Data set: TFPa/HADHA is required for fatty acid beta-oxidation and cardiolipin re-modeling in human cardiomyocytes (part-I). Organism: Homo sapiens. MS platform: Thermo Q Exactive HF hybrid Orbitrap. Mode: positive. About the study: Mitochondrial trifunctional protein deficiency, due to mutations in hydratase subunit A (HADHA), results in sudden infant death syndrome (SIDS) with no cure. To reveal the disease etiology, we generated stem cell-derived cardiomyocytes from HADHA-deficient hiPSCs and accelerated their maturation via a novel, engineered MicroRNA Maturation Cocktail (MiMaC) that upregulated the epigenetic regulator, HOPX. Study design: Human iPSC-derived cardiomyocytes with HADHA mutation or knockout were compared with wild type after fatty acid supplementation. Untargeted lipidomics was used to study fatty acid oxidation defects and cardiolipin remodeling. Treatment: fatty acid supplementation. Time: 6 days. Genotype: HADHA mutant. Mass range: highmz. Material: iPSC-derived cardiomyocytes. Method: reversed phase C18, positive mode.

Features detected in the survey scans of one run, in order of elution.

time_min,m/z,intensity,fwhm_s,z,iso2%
6.79,1366.9036,6.9e4,5,1,18
6.82,1477.7849,4.3e4,3,1,94
6.82,1315.0789,3.6e4,4,-,-
6.82,1296.1470,3.4e4,4,1,-
6.82,1387.8830,1.7e5,5,1,34
6.82,1419.8253,1.4e5,4,1,71
6.82,1365.8910,1.2e5,6,-,-
6.82,1321.8766,4.3e4,4,1,41
6.82,1421.0875,3.4e4,2,1,50
6.82,1288.0614,2.7e5,3,1,44
6.82,1261.1039,2.7e5,3,-,-
6.82,1211.0847,2.1e5,3,1,-
6.82,1287.1199,8.7e4,3,-,-
6.83,1262.1074,1.7e5,2,-,-
6.83,1600.1668,8.4e4,4,1,-
6.84,1579.1881,9.2e4,4,1,-
6.84,1213.0942,5.3e4,2,1,-
6.84,1622.1463,7.2e4,4,1,-
6.84,1377.8393,4.3e4,4,1,39
6.84,1642.3418,3.6e4,3,1,64
6.85,1263.1158,2.0e5,3,-,-
6.85,1556.2031,1.2e5,3,1,48
6.85,1426.2377,1.1e5,3,1,18
6.85,1578.1852,1.0e5,3,-,-
6.85,1447.1012,7.1e4,3,-,-
6.85,1582.2198,6.9e4,3,-,-
6.85,1602.1621,6.9e4,4,1,-
6.85,1453.1932,6.0e4,2,1,50
6.85,1427.1672,5.2e4,4,1,75
6.85,1449.1143,3.9e4,4,-,-
6.85,1614.2533,3.5e4,3,1,-
6.85,1593.2806,3.5e4,3,1,48
6.85,1616.3356,6.7e4,2,1,60
6.85,1626.1697,5.6e4,3,1,-
6.86,1597.1765,4.1e4,3,2,-
6.86,1660.6358,3.9e4,3,2,-
6.86,1630.1508,4.1e5,3,1,-
6.86,1210.1401,1.9e5,3,1,32
6.86,1236.1672,1.5e5,3,1,55
6.86,1689.1131,1.3e5,3,-,-
6.86,1400.2262,1.0e5,3,1,38
6.86,1624.1410,7.0e4,4,1,-
6.86,1583.2148,6.9e4,3,-,-
6.86,1604.1932,6.4e4,3,-,-
6.86,1748.0686,6.1e4,4,1,-
6.86,1586.6930,5.7e4,3,1,22
6.86,1448.1045,5.6e4,3,-,-
6.86,1620.6630,5.5e4,3,1,23
6.86,1648.1568,5.2e4,3,1,-
6.86,1609.6743,5.1e4,3,1,-
6.86,1287.3180,4.4e4,4,-,-
6.86,1619.1561,3.9e4,3,2,-
6.86,1240.1781,3.7e4,4,1,-
6.86,1634.1685,3.6e4,4,-,-
6.86,1688.6131,3.4e4,3,-,-
6.86,1728.1178,3.4e4,3,1,70
6.86,1692.1224,4.2e4,4,-,-
6.87,1632.1578,2.0e5,4,1,-
6.87,1608.6702,6.9e4,3,-,-
6.87,1620.1601,6.5e4,3,1,-
6.87,1612.1903,4.6e4,3,1,-
6.87,1630.6525,4.2e4,3,-,-
6.87,1688.1091,1.1e5,4,-,-
6.87,1691.1173,8.1e4,4,-,-
6.87,1746.0679,4.7e4,4,1,-
6.87,1287.8212,4.5e4,3,2,-
6.87,1750.0869,4.4e4,3,1,-
6.87,1228.3584,4.2e4,3,2,-
6.87,1689.6120,3.6e4,3,2,-
6.87,1715.1301,3.4e4,3,1,68
6.90,1289.1351,8.5e4,4,1,41
6.90,1262.1771,4.7e4,2,1,-
6.92,1314.2086,8.4e4,3,1,-
6.94,1288.1920,4.0e4,3,1,-
6.96,1236.1826,6.7e4,4,1,-
7.06,1216.7479,3.7e4,4,-,-
7.06,1248.3636,1.6e5,4,1,87
7.06,1262.3721,7.5e4,4,1,96
7.06,1261.3742,3.4e4,4,-,-
7.07,1247.3580,1.1e5,4,-,-
7.08,1264.1411,5.3e4,3,1,-
7.10,1262.1335,1.2e5,4,1,-
7.22,1276.5232,3.3e4,3,-,-
7.22,1275.0170,1.6e5,3,1,9
7.22,1304.4978,1.0e5,3,1,22
7.22,1274.0153,8.7e4,3,-,-
7.22,1302.9957,5.9e4,3,2,-
7.22,1316.5042,5.1e4,3,2,-
7.22,1287.5234,3.9e4,3,2,-
7.22,1306.0067,3.6e4,3,-,-
7.22,1652.3855,2.9e5,2,1,57
7.22,1245.0357,1.1e5,3,2,-
7.22,1630.4054,6.5e4,2,1,-
7.22,1333.9775,5.9e4,3,-,-
7.22,1345.9859,4.3e4,3,2,-
7.23,1303.9967,1.1e5,3,1,-
7.23,1334.4786,4.9e4,3,1,-
7.23,1632.4131,3.9e4,3,1,-
7.23,1331.9766,3.6e4,3,2,-
7.23,1374.9650,3.3e4,3,1,66
7.23,1274.5171,1.4e5,3,1,-
7.23,1363.4581,3.7e4,3,-,-
7.24,1345.4847,3.6e4,3,-,-
7.25,1484.2441,1.6e5,2,1,51
7.27,1316.1041,1.7e5,3,1,46
7.38,1216.0705,6.9e4,3,1,35
7.41,1242.0861,9.4e4,3,1,40
7.43,1268.0999,1.5e5,3,1,41
7.46,1293.1648,4.4e5,2,1,44
7.48,1267.1490,7.0e4,2,1,35
7.49,1296.2500,8.9e4,2,1,40
7.49,1482.3070,4.6e4,3,1,-
7.49,1322.2492,7.4e4,4,-,-
7.51,1270.2373,4.9e4,3,1,41
7.51,1266.2031,2.9e5,3,1,40
7.51,1326.3816,8.2e4,3,-,-
7.52,1323.3797,2.3e5,3,-,-
7.52,1335.3913,6.5e4,3,-,-
7.52,1301.3605,1.2e5,3,1,-
7.52,1340.3884,6.7e4,4,-,-
7.52,1327.3811,4.2e4,4,-,-
7.52,1302.2375,3.6e4,3,1,43
7.53,1322.3791,2.3e5,3,-,-
7.53,1324.3814,2.2e5,3,1,-
7.53,1321.3742,1.5e5,3,-,-
7.53,1336.3908,1.4e5,4,1,105
7.53,1276.2281,5.6e4,3,1,41
7.53,1341.3869,4.0e4,4,-,-
7.53,1261.3281,3.6e4,3,-,-
7.94,1396.3995,2.0e5,3,1,96
7.94,1376.3515,6.6e4,4,-,-
7.94,1409.4128,5.3e4,4,-,-
7.94,1377.3363,4.6e4,3,1,34
7.94,1410.4104,1.6e5,4,1,-
7.94,1389.3152,6.2e4,3,1,-
7.95,1395.3973,1.3e5,3,-,-
8.02,1234.3656,8.2e4,3,1,-
8.15,1322.2691,4.3e5,3,1,44
8.31,1465.3335,7.4e4,4,1,68
8.31,1451.3588,4.0e4,4,1,-
8.32,1472.4180,1.7e5,4,1,-
8.32,1470.4185,1.7e5,4,-,-
8.32,1484.4297,1.3e5,4,1,-
8.32,1450.3754,6.5e4,4,-,-
8.33,1471.4178,1.9e5,4,-,-
8.33,1469.4180,1.1e5,4,-,-
8.33,1474.4170,6.8e4,4,1,-
8.33,1463.3339,4.2e4,4,1,-
8.33,1483.4322,3.9e4,4,-,-
8.33,1520.2029,3.6e4,5,1,62
8.43,1309.3849,7.9e4,3,1,-
8.44,1311.3835,6.2e4,3,1,-
8.44,1308.3845,5.7e4,3,-,-
8.52,1459.2385,3.9e4,9,1,88
8.67,1562.4470,7.9e4,4,-,-
8.67,1524.4126,5.8e4,3,-,-
8.68,1523.4214,1.2e5,3,-,-
8.68,1563.4455,4.4e4,4,-,-
8.69,1544.4382,1.2e5,4,1,104
8.69,1558.4494,9.6e4,4,1,-
8.69,1543.4384,7.7e4,3,-,-
8.69,1220.3688,3.9e4,3,-,-
8.69,1538.3542,3.6e4,3,1,106
8.69,1415.8996,3.7e4,6,-,-
8.69,1219.3704,3.7e4,3,-,-
8.69,1437.8839,3.6e4,7,-,-
8.70,1416.9015,3.4e4,5,1,-
8.70,1388.9636,4.6e4,8,1,39
8.71,1393.9181,5.5e4,9,1,46
8.75,1444.9283,5.7e4,5,-,-
8.75,1580.8191,4.0e4,6,1,-
8.76,1579.8139,4.4e4,3,-,-
8.76,1441.9140,3.2e5,3,1,46
8.76,1463.8985,2.8e5,7,1,-
8.76,1521.8559,1.0e5,5,1,83
8.76,1582.8140,3.3e4,4,-,-
8.78,1502.9104,3.6e4,2,-,-
8.78,1543.9607,9.2e4,5,1,-
8.78,1519.9520,7.4e4,2,1,-
8.78,1565.9501,6.5e4,2,-,-
8.78,1464.4027,4.4e4,6,-,-
8.79,1541.9291,7.4e4,6,-,-
8.79,1506.8742,6.2e4,4,-,-
8.79,1645.3370,3.5e4,2,-,-
8.79,1594.8313,3.5e4,3,2,-
8.80,1566.9345,4.3e4,1,-,-
8.80,1655.8363,4.3e4,4,-,-
8.80,1580.3572,4.0e4,3,-,-
8.80,1541.3923,3.7e4,2,-,-
8.80,1589.3519,3.5e4,4,-,-
8.80,1518.9366,3.3e5,7,-,-
8.80,1539.9284,2.3e5,4,1,-
8.80,1483.8897,1.8e5,4,1,62
8.80,1498.9703,1.7e5,6,-,-
8.80,1464.9932,1.4e5,7,1,-
8.80,1632.8406,1.4e5,5,-,-
8.80,1383.3976,1.4e5,3,1,75
8.80,1588.8805,9.2e4,5,-,-
8.80,1597.8851,8.5e4,4,1,79
8.80,1663.7842,7.7e4,4,1,-
8.80,1544.8621,7.7e4,4,1,77
8.80,1520.0357,7.3e4,2,-,-
8.80,1544.3987,7.1e4,5,-,-
8.80,1573.3694,7.0e4,5,-,-
8.80,1371.9360,6.9e4,9,1,-
8.80,1563.8421,6.7e4,2,1,-
8.80,1524.8610,6.7e4,6,-,-
8.80,1576.8770,6.6e4,2,-,-
8.80,1541.8361,6.3e4,2,1,-
8.80,1506.3714,6.0e4,2,-,-
8.80,1524.3895,5.6e4,5,-,-
8.80,1527.9080,5.3e4,5,-,-
8.80,1603.8351,5.1e4,2,1,-
8.80,1547.3626,5.0e4,4,-,-
8.80,1563.3672,4.7e4,2,-,-
8.80,1722.7410,4.7e4,2,1,81
8.80,1626.8904,4.7e4,4,-,-
8.80,1619.3227,4.6e4,2,1,96
8.80,1560.3644,4.6e4,2,-,-
8.80,1569.3679,4.4e4,1,-,-
8.80,1474.3973,4.3e4,3,1,-
8.80,1534.8554,3.8e4,4,2,-
8.80,1498.8799,3.8e4,4,1,-
8.80,1713.7988,3.7e4,4,-,-
8.80,1623.7967,3.6e4,4,-,-
8.80,1742.7986,3.6e4,3,-,-
8.80,1453.9103,3.6e4,5,2,-
8.80,1605.3472,3.6e4,2,-,-
8.80,1630.3389,3.6e4,2,2,-
8.80,1463.4021,3.4e4,2,-,-
8.80,1662.8001,3.3e4,4,-,-
8.81,1478.9163,3.5e5,4,2,-
8.81,1521.9760,3.3e5,6,1,39
8.81,1519.3863,2.7e5,3,1,-
8.81,1519.8681,2.1e5,3,1,-
8.81,1465.9037,1.9e5,6,2,-
8.81,1461.9119,1.8e5,6,1,-
8.81,1605.8221,1.6e5,4,1,-
8.81,1476.4114,1.4e5,3,2,-
8.81,1487.4032,1.3e5,3,-,-
8.81,1557.8976,1.3e5,5,1,47
8.81,1514.9192,1.2e5,6,2,-
8.81,1425.1138,1.0e5,2,-,-
8.81,1382.3991,9.6e4,2,-,-
8.81,1615.8617,9.1e4,4,1,73
8.81,1590.8551,8.0e4,5,1,-
8.81,1495.3793,6.9e4,3,1,-
8.81,1591.3528,6.8e4,3,2,-
8.81,1529.4214,6.7e4,4,-,-
8.81,1558.3889,6.4e4,4,2,-
8.81,1527.3811,6.4e4,3,-,-
8.81,1508.3876,5.4e4,4,-,-
8.81,1636.3079,5.4e4,3,1,68
8.81,1690.7990,5.3e4,4,-,-
8.81,1554.8681,5.1e4,3,-,-
8.81,1673.8059,5.0e4,3,1,89
8.81,1565.3457,4.1e4,4,1,65
8.81,1538.8722,4.0e4,2,-,-
8.81,1647.8095,4.0e4,2,1,-
8.81,1747.7537,3.7e4,2,-,-
8.81,1626.8050,3.6e4,2,1,-
8.81,1989.2120,3.6e4,3,-,-
8.82,1548.3712,1.2e5,4,1,96
8.82,1446.1050,7.8e4,2,1,-
8.82,1577.3442,7.5e4,3,2,-
8.82,1699.8081,3.6e4,4,-,-
8.82,1607.3308,7.3e4,4,1,-
8.82,1572.8790,6.2e4,5,-,-
8.82,1566.8418,5.4e4,4,-,-
8.82,1693.7945,4.0e4,5,-,-
8.82,1606.3265,3.7e4,4,-,-
8.83,1587.8733,9.0e4,4,-,-
8.83,1465.4193,7.0e4,4,-,-
8.83,1529.9149,6.2e4,2,-,-
8.83,1621.8331,5.1e4,3,-,-
8.83,1619.8453,4.8e4,5,-,-
8.83,1691.7966,5.8e4,5,-,-
8.83,1538.3711,5.2e4,2,-,-
8.83,1553.3664,4.5e4,2,-,-
8.83,1530.8830,4.4e4,5,-,-
8.83,1553.8848,4.1e4,4,-,-
8.83,1570.3597,3.4e4,4,-,-
8.84,1531.8959,1.4e5,3,2,-
8.84,1561.3703,9.1e4,4,2,-
8.84,1988.5422,3.5e4,3,-,-
8.85,1480.9328,3.6e5,8,2,-
8.85,1502.9178,3.2e5,8,2,-
8.85,1576.8896,2.1e5,3,-,-
8.85,1575.3780,1.4e5,2,2,-
8.85,1633.8419,1.2e5,5,1,53
8.85,1528.4231,1.2e5,5,-,-
8.85,1500.4072,1.1e5,2,1,-
8.85,1425.0629,1.0e5,5,-,-
8.85,1528.9047,9.4e4,4,-,-
8.85,1631.8378,9.2e4,5,-,-
8.85,1489.4170,8.4e4,6,-,-
8.85,1526.0827,8.3e4,2,-,-
8.85,1600.8854,7.8e4,1,-,-
8.85,1500.9013,7.6e4,3,2,-
8.85,1522.4067,7.5e4,1,-,-
8.85,1508.8928,7.2e4,4,-,-
8.85,1567.8586,7.2e4,3,1,106
8.85,1589.8537,6.7e4,5,-,-
8.85,1574.3716,6.7e4,6,-,-
8.85,1446.1522,6.2e4,4,-,-
8.85,1571.8771,5.1e4,2,-,-
8.85,1595.8510,4.1e4,4,-,-
8.85,1659.8558,4.0e4,5,-,-
8.85,1564.3903,3.5e4,2,-,-
8.86,1470.4372,1.0e5,5,-,-
8.86,1447.0504,5.7e4,2,-,-
8.87,1519.0306,2.7e5,7,1,-
8.87,1511.9126,1.7e5,3,-,-
8.87,1545.3943,1.3e5,5,-,-
8.87,1542.8982,1.0e5,3,-,-
8.87,1477.9886,9.7e4,2,-,-
8.88,1787.2255,2.4e5,5,-,-
8.88,1467.2782,1.7e5,4,1,-
8.88,1525.0758,1.4e5,3,-,-
8.88,1298.8977,7.9e4,4,-,-
8.89,1510.0451,1.4e5,4,1,-
8.90,1473.0599,3.8e5,4,1,-
8.90,1498.0465,1.7e5,4,-,-
8.90,1431.9648,1.6e5,4,1,78
8.90,1450.2522,1.9e5,4,1,-
8.90,1788.2250,1.3e5,4,-,-
8.90,1500.4166,9.8e4,5,-,-
8.91,1523.0667,1.1e5,4,1,-
8.91,1472.1723,3.4e5,5,1,-
8.91,1479.9355,1.4e5,3,-,-
8.91,1572.0512,6.3e4,3,-,-
8.92,1551.0965,3.5e5,7,1,-
8.92,1509.9083,3.1e5,9,-,-
8.92,1483.9496,2.0e5,6,1,-
8.92,1509.0414,1.8e5,3,-,-
8.92,1786.2171,1.6e5,4,-,-
8.92,1501.4142,1.0e5,2,2,-
8.92,1445.8402,5.8e4,2,-,-
8.93,1483.4507,2.3e5,4,1,-
8.93,1504.4276,1.1e5,7,-,-
8.93,1521.8891,8.7e4,1,-,-
8.93,1525.4168,8.2e4,4,-,-
8.93,1509.4115,7.4e4,1,1,-
8.94,1513.4170,2.6e5,5,1,-
8.94,1433.9503,9.4e4,5,-,-
8.94,1527.8928,7.7e4,2,-,-
8.94,1542.3952,9.9e4,7,-,-
8.94,1567.8756,9.3e4,5,1,73
8.94,1510.9120,2.9e5,9,-,-
8.94,1496.4498,2.2e5,4,-,-
8.94,1571.3777,8.9e4,2,2,-
8.94,1525.8811,8.4e4,7,-,-
8.94,1511.4107,7.6e4,3,-,-
8.94,1520.3961,7.6e4,3,-,-
8.94,1589.8609,7.6e4,2,1,-
8.94,1554.4031,6.6e4,4,-,-
8.95,1513.9210,3.4e5,9,-,-
8.95,1502.4232,2.3e5,7,-,-
8.95,1512.9151,2.2e5,5,-,-
8.95,1544.9013,1.8e5,4,2,-
8.95,1574.3823,1.6e5,6,1,89
8.95,1633.8418,1.5e5,6,-,-
8.95,1521.4033,1.5e5,3,1,-
8.95,1428.9882,1.5e5,4,1,-
8.95,1550.8884,1.0e5,2,1,100
8.95,1565.4004,7.7e4,4,1,-
8.95,1488.4286,7.5e4,3,-,-
8.95,1634.3438,6.6e4,3,-,-
8.95,1603.3593,6.4e4,3,1,-
8.95,1442.9056,3.7e4,3,-,-
8.95,1581.3788,3.6e4,3,1,-
8.95,1490.4210,3.6e4,3,-,-
8.96,1631.8414,1.2e5,8,-,-
8.96,1583.9102,1.0e5,6,1,-
8.96,1524.4144,9.0e4,4,-,-
8.96,1625.8313,6.8e4,2,-,-
8.96,1606.8730,6.2e4,2,-,-
8.97,1411.9632,1.3e5,4,1,-
8.97,1543.3994,9.0e4,2,-,-
8.97,1572.8768,8.2e4,2,-,-
8.97,1556.8987,7.5e4,4,-,-
8.97,1641.8766,6.3e4,7,-,-
8.97,1608.8723,5.5e4,3,-,-
8.97,1532.3963,4.9e4,3,2,-
8.97,1506.9430,4.4e5,8,-,-
8.97,1533.9050,8.7e4,6,2,-
8.97,1579.8964,7.8e4,3,-,-
8.97,1701.8246,5.2e4,3,-,-
8.98,1632.8431,1.3e5,8,-,-
8.98,1618.8768,8.6e4,3,-,-
8.98,1547.8982,6.0e4,6,-,-
8.98,1654.8366,5.4e4,7,-,-
8.98,1689.8041,5.1e4,8,1,-
8.98,1561.8775,4.9e4,10,-,-
8.98,1694.8206,4.0e4,5,-,-
8.98,1564.8910,6.3e4,4,1,-
8.98,1550.4057,4.8e4,1,-,-
8.98,1717.3161,3.8e4,3,-,-
8.98,1435.9516,3.3e4,4,-,-
8.99,1528.9340,2.9e5,5,2,-
